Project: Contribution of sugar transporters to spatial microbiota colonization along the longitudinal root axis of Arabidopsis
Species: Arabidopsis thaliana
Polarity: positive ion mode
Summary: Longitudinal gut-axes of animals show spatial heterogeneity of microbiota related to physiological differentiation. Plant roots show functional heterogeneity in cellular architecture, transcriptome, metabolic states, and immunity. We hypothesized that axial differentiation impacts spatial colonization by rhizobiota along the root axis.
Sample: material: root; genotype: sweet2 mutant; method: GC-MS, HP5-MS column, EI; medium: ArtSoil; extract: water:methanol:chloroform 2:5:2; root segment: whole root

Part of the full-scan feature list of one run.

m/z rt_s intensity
146.1 778 3.7e3
105.0 778 3.5e3
293.1 778 3.5e3
362.2 778 3.4e3
258.0 778 2.9e3
243.0 778 2.3e3
230.1 778 5.0e3
232.1 778 3.8e3
245.1 778 5.7e3
259.1 779 3.2e3
345.1 779 5.5e3
255.1 779 4.3e3
307.1 780 4.0e3
319.1 780 3.5e3
114.0 781 5.5e3
86.0 781 3.8e3
113.1 781 7.2e3
98.0 781 2.6e3
272.1 782 2.9e3
103.0 782 2.0e4
133.0 782 1.6e4
117.0 782 1.2e4
143.0 782 1.2e4
101.0 782 8.9e3
161.0 782 8.6e3
171.0 782 6.2e3
116.0 782 6.1e3
81.0 782 5.3e3
72.1 782 5.2e3
85.0 782 3.5e3
177.0 782 3.3e3
273.1 782 3.2e3
203.1 782 3.2e3
169.0 782 3.1e3
159.0 782 3.0e3
231.1 782 2.9e3
135.0 782 2.4e3
243.1 782 1.2e4
155.0 782 6.2e3
142.1 782 5.6e3
317.1 782 5.2e3
245.1 782 4.7e3
244.1 782 4.0e3
332.1 782 3.0e3
261.1 782 3.0e3
183.0 782 2.8e3
305.1 782 2.8e3
99.0 782 2.4e3
215.0 782 2.3e3
170.0 782 2.2e3
157.0 782 3.8e3
260.1 783 7.8e3
242.2 784 9.3e3
70.0 784 4.4e3
295.0 784 5.7e3
281.0 784 4.5e3
208.0 784 2.1e3
221.1 784 1.6e4
207.0 784 8.0e3
341.0 784 2.7e3
369.1 784 2.6e3
173.0 785 2.9e3
416.1 791 2.8e3
146.1 792 3.0e3
304.1 795 1.6e4
98.0 795 2.8e3
202.1 795 1.2e4
115.0 795 1.1e4
305.1 795 7.8e3
135.0 795 4.1e3
87.0 795 3.8e3
144.0 795 3.7e3
86.0 795 3.3e3
211.1 795 2.1e4
127.0 795 1.9e4
100.0 795 1.9e4
332.2 795 1.9e4
345.2 795 1.8e4
329.1 795 1.7e4
113.0 795 1.6e4
301.1 795 1.5e4
230.1 795 1.3e4
72.1 795 1.3e4
200.1 795 1.2e4
419.2 795 1.1e4
245.1 795 1.1e4
221.1 795 1.0e4
154.0 795 1.0e4
132.0 795 9.6e3
158.0 795 9.5e3
291.1 795 9.0e3
346.2 795 8.8e3
114.0 795 8.6e3
118.0 795 8.5e3
214.1 795 8.5e3
134.0 795 8.4e3
306.1 795 8.3e3
112.0 795 8.2e3
244.1 795 8.1e3
255.1 795 7.6e3
434.2 795 7.6e3
260.1 795 6.8e3
330.1 795 6.6e3
175.1 795 6.5e3
288.1 795 6.5e3
140.0 795 6.2e3
212.1 795 5.9e3
119.0 795 5.7e3
84.0 795 5.6e3
231.1 795 5.5e3
302.1 795 5.3e3
246.1 795 5.2e3
145.0 795 5.2e3
153.0 795 5.1e3
215.1 795 5.0e3
331.1 795 5.0e3
201.1 795 4.9e3
257.1 795 4.7e3
159.0 795 4.0e3
279.1 795 3.7e3
213.0 795 3.4e3
177.0 795 3.4e3
226.1 795 3.2e3
256.1 795 3.1e3
85.0 795 2.9e3
303.1 795 2.8e3
141.0 795 2.8e3
88.0 795 2.8e3
232.0 795 2.6e3
247.1 795 2.5e3
248.1 795 2.4e3
271.1 795 2.4e3
272.1 795 2.3e3
239.0 795 2.1e3
243.1 795 2.1e4
116.0 795 1.2e4
172.1 795 1.1e4
76.0 795 1.1e4
278.1 795 7.1e3
143.0 795 5.9e3
160.1 795 5.2e3
142.0 795 4.7e3
347.2 795 4.6e3
161.0 795 4.4e3
173.0 795 4.2e3
163.0 795 3.6e3
99.0 795 3.4e3
151.0 795 3.4e3
292.1 795 3.2e3
170.0 795 2.9e3
61.0 795 2.8e3
83.0 795 2.8e3
261.1 795 2.2e3
89.0 796 1.0e4
422.2 796 6.4e3
93.0 796 4.0e3
395.2 796 2.8e3
90.0 796 2.4e3
102.0 796 1.1e4
185.1 796 4.0e3
63.0 796 3.2e3
91.0 796 3.5e3
174.1 797 1.7e4
303.1 801 2.5e3
392.2 801 9.0e3
89.0 801 6.6e3
302.1 801 5.5e3
276.1 801 3.2e3
172.0 801 2.7e3
271.2 802 2.3e3
295.0 803 5.1e3
146.1 803 2.6e3
217.1 805 1.2e4
205.1 805 1.4e4
333.1 805 2.9e3
394.2 805 4.5e3
319.1 805 3.5e3
189.0 805 3.3e3
116.1 806 1.3e4
161.1 806 5.0e3
104.0 806 3.2e3
88.0 806 2.4e3
243.0 806 2.5e3
97.0 809 3.1e3
259.1 809 1.9e4
349.2 809 1.4e4
187.1 810 4.9e3
100.0 810 2.0e4
186.1 810 1.6e4
341.1 810 5.6e3
307.1 811 1.8e4
319.1 811 1.8e4
293.1 811 1.3e4
294.1 811 6.1e3
277.1 811 5.2e3
512.3 811 2.6e3
394.2 811 2.1e4
117.0 811 1.9e4
189.0 811 1.6e4
305.1 811 7.7e3
